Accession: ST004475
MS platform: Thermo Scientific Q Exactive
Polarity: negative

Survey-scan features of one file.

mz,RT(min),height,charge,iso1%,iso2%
227.101,11.31,1.1e5,-,-,-
141.071,11.32,1.8e5,-,-,-
105.955,11.32,3.3e4,-,-,-
97.000,11.33,5.1e4,-,-,-
145.154,11.33,3.0e4,-,-,-
140.963,11.37,1.8e5,-,-,-
156.999,11.40,8.7e4,-,-,-
105.955,11.40,3.1e4,-,-,-
141.071,11.41,1.8e5,-,-,-
217.108,11.42,3.0e4,-,-,-
156.999,11.46,8.0e4,-,-,-
141.071,11.51,1.7e5,-,-,-
105.955,11.52,3.1e4,-,-,-
156.999,11.53,8.6e4,-,-,-
96.939,11.55,4.7e4,-,-,-
140.963,11.56,1.6e5,-,-,-
156.999,11.61,7.9e4,-,-,-
83.001,11.62,4.3e4,-,-,-
154.940,11.62,2.9e4,-,-,-
140.963,11.63,1.8e5,-,-,-
136.863,11.63,3.1e4,-,-,-
140.964,11.69,1.7e5,-,-,-
179.038,11.70,2.1e5,-,-,-
123.989,11.73,2.9e4,-,-,-
140.963,11.78,1.7e5,-,-,-
136.863,11.78,3.0e4,-,-,-
156.999,11.83,8.5e4,-,-,-
105.955,11.83,3.5e4,-,-,-
83.050,11.83,3.2e4,-,-,-
140.963,11.91,1.8e5,-,-,-
217.108,11.91,3.0e4,-,-,-
156.999,11.95,8.9e4,-,-,-
136.863,11.95,3.1e4,-,-,-
217.108,11.96,3.1e4,-,-,-
141.071,12.02,1.7e5,-,-,-
105.955,12.02,3.3e4,-,-,-
136.863,12.03,2.9e4,-,-,-
83.050,12.07,3.0e4,-,-,-
156.999,12.09,8.7e4,-,-,-
156.999,12.19,8.6e4,-,-,-
180.924,12.19,4.8e4,-,-,-
105.955,12.19,3.2e4,-,-,-
179.038,12.20,2.0e5,-,-,-
136.863,12.21,2.9e4,-,-,-
97.001,12.25,3.4e4,-,-,-
179.038,12.29,2.1e5,-,-,-
140.963,12.29,1.7e5,-,-,-
155.063,12.32,2.9e4,-,-,-
83.049,12.33,4.4e4,-,-,-
83.001,12.38,4.5e4,-,-,-
96.939,12.38,4.2e4,-,-,-
115.004,12.38,3.8e4,-,-,-
154.940,12.38,3.0e4,-,-,-
105.955,12.40,4.0e4,-,-,-
217.108,12.41,3.0e4,-,-,-
156.998,12.42,8.1e4,-,-,-
83.050,12.44,3.1e4,-,-,-
141.070,12.49,1.8e5,-,-,-
143.916,12.49,1.2e5,-,-,-
156.999,12.51,8.6e4,-,-,-
141.071,12.54,2.0e5,1,5,-
97.000,12.54,4.5e4,-,-,-
140.963,12.55,2.0e5,1,5,-
217.108,12.55,3.0e4,-,-,-
282.958,12.60,8.2e4,-,-,-
115.004,12.60,4.5e4,-,-,-
105.955,12.63,4.5e4,-,-,-
181.009,12.64,7.5e4,-,-,-
134.866,12.65,5.6e4,-,-,-
140.963,12.66,2.0e5,-,-,-
224.803,12.68,3.8e4,-,-,-
96.939,12.68,3.8e4,-,-,-
299.006,12.68,3.6e4,-,-,-
83.001,12.68,3.4e4,-,-,-
204.971,12.69,6.9e4,-,-,-
217.108,12.69,3.0e4,-,-,-
156.999,12.70,8.0e4,-,-,-
203.023,12.73,5.8e4,-,-,-
105.955,12.73,3.4e4,-,-,-
136.863,12.73,3.2e4,-,-,-
156.999,12.75,7.7e4,-,-,-
105.955,12.76,4.0e4,-,-,-
140.963,12.78,2.0e5,-,-,-
96.939,12.78,4.6e4,-,-,-
83.001,12.78,4.5e4,-,-,-
120.987,12.78,3.1e4,-,-,-
118.051,12.78,3.1e4,-,-,-
143.991,12.79,7.7e4,-,-,-
260.976,12.81,9.0e4,-,-,-
246.981,12.81,6.5e4,-,-,-
174.992,12.82,1.7e5,-,-,-
132.982,12.82,3.2e4,-,-,-
140.964,12.83,1.7e5,-,-,-
191.056,12.88,6.7e4,-,-,-
103.004,12.89,3.1e5,-,-,-
115.004,12.89,7.5e4,-,-,-
177.040,12.89,5.1e4,-,-,-
98.972,12.89,5.0e4,-,-,-
105.955,12.89,3.4e4,-,-,-
189.040,12.91,4.7e4,-,-,-
140.963,12.92,1.3e5,-,-,-
240.871,12.92,3.4e4,-,-,-
162.893,12.92,3.0e4,-,-,-
175.025,12.95,5.2e4,-,-,-
179.038,12.96,2.1e5,-,-,-
141.071,12.96,1.6e5,-,-,-
83.049,12.96,3.7e4,-,-,-
98.956,12.98,3.0e4,-,-,-
205.035,12.98,2.9e4,-,-,-
141.070,12.99,1.2e5,-,-,-
116.072,13.00,3.2e5,1,5,-
184.098,13.00,8.0e4,-,-,-
196.976,13.00,4.4e4,-,-,-
99.047,13.00,4.3e4,-,-,-
129.077,13.00,3.6e4,-,-,-
134.895,13.01,2.3e5,-,-,-
117.929,13.01,1.4e5,-,-,-
192.911,13.01,7.8e4,-,-,-
114.934,13.01,6.3e4,-,-,-
158.939,13.02,3.2e5,-,-,-
99.926,13.02,2.0e5,-,-,-
196.895,13.02,7.7e4,-,-,-
97.000,13.02,7.5e4,-,-,-
159.939,13.02,6.1e4,-,-,-
115.921,13.02,6.0e4,-,-,-
196.902,13.02,2.9e4,-,-,-
195.906,13.03,2.1e5,1,10,-
160.936,13.03,1.3e5,-,-,-
236.953,13.03,8.4e4,-,-,-
136.892,13.03,7.9e4,-,-,-
118.927,13.03,3.8e4,-,-,-
272.883,13.03,3.3e4,-,-,-
132.924,13.03,3.2e4,-,-,-
111.009,13.04,1.8e5,1,10,-
156.999,13.04,1.1e5,-,-,-
294.993,13.04,6.9e4,-,-,-
174.934,13.04,3.9e4,-,-,-
96.939,13.05,7.9e4,-,-,-
198.918,13.05,3.6e4,-,-,-
96.939,13.06,7.0e4,-,-,-
193.026,13.07,3.6e4,-,-,-
141.070,13.08,1.5e5,-,-,-
97.000,13.08,8.0e4,-,-,-
155.063,13.08,3.9e4,-,-,-
314.906,13.08,3.1e4,-,-,-
98.974,13.09,5.2e4,-,-,-
174.947,13.10,2.4e5,-,-,-
105.955,13.10,3.0e4,-,-,-
216.928,13.12,1.1e5,-,-,-
176.936,13.12,6.8e4,-,-,-
194.946,13.13,1.5e5,-,-,-
140.964,13.15,8.8e4,-,-,-
159.965,13.15,5.3e4,-,-,-
336.887,13.15,3.0e4,-,-,-
124.052,13.22,1.1e5,-,-,-
158.082,13.22,8.6e4,-,-,-
269.212,13.22,8.2e4,-,-,-
297.244,13.22,7.3e4,-,-,-
144.067,13.22,6.8e4,-,-,-
271.228,13.22,6.5e4,-,-,-
255.197,13.22,5.7e4,-,-,-
172.098,13.22,5.5e4,-,-,-
173.118,13.22,4.8e4,-,-,-
221.155,13.22,3.1e4,-,-,-
241.181,13.22,3.0e4,-,-,-
179.038,13.24,2.5e5,-,-,-
140.963,13.24,1.5e5,-,-,-
141.071,13.30,1.5e5,-,-,-
97.000,13.30,6.6e4,-,-,-
83.049,13.30,3.6e4,-,-,-
96.939,13.34,6.2e4,-,-,-
140.963,13.35,1.5e5,-,-,-
143.108,13.35,1.4e5,-,-,-
157.123,13.38,1.8e5,-,-,-
141.070,13.38,1.4e5,-,-,-
115.004,13.38,3.3e4,-,-,-
97.000,13.39,5.7e4,-,-,-
140.963,13.42,1.5e5,-,-,-
97.001,13.44,5.3e4,-,-,-
155.064,13.44,3.5e4,-,-,-
83.001,13.45,3.6e4,-,-,-
96.939,13.48,5.3e4,-,-,-
96.939,13.52,4.4e4,-,-,-
154.941,13.52,3.5e4,-,-,-
171.139,13.55,1.2e5,-,-,-
140.963,13.58,1.5e5,-,-,-
154.940,13.58,4.1e4,-,-,-
83.001,13.58,3.7e4,-,-,-
179.038,13.59,2.5e5,-,-,-
141.071,13.62,1.5e5,-,-,-
155.063,13.62,3.9e4,-,-,-
96.939,13.65,5.0e4,-,-,-
154.940,13.65,4.0e4,-,-,-
83.001,13.66,3.7e4,-,-,-
97.000,13.68,4.8e4,-,-,-
155.063,13.68,3.8e4,-,-,-
165.041,13.71,3.0e4,-,-,-
140.964,13.74,1.4e5,-,-,-
141.071,13.75,1.4e5,-,-,-
97.001,13.75,4.3e4,-,-,-
